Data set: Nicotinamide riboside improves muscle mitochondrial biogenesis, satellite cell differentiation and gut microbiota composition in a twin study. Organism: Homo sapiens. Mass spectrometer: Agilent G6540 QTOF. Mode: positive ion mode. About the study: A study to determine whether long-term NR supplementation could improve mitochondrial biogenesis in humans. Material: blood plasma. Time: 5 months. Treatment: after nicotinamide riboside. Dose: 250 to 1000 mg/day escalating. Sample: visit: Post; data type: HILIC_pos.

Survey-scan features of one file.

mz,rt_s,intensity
198.185,711,4.1e2
138.055,711,3.9e2
224.131,712,4.1e2
294.251,712,4.0e2
235.133,712,3.6e2
112.039,712,3.5e2
364.308,712,6.1e2
182.963,712,4.8e2
369.347,712,3.6e2
171.148,713,6.8e2
279.158,713,6.7e2
153.137,713,5.8e2
152.118,713,5.6e2
606.391,713,5.1e2
388.256,713,5.0e2
166.085,713,5.0e2
89.070,713,4.2e2
372.345,713,3.7e2
139.963,713,3.7e2
563.464,713,3.5e2
419.316,713,3.5e2
323.288,713,3.5e2
440.379,714,7.1e2
153.102,714,5.0e2
295.226,714,4.4e2
402.358,714,3.4e2
167.118,714,6.2e2
256.178,714,6.1e2
208.133,714,5.3e2
178.121,714,3.4e2
319.285,715,6.6e2
240.196,715,5.6e2
306.279,715,4.7e2
297.248,715,4.5e2
256.227,715,4.1e2
251.153,716,7.0e2
228.159,716,6.4e2
290.285,716,6.1e2
224.128,716,6.9e2
172.169,716,6.1e2
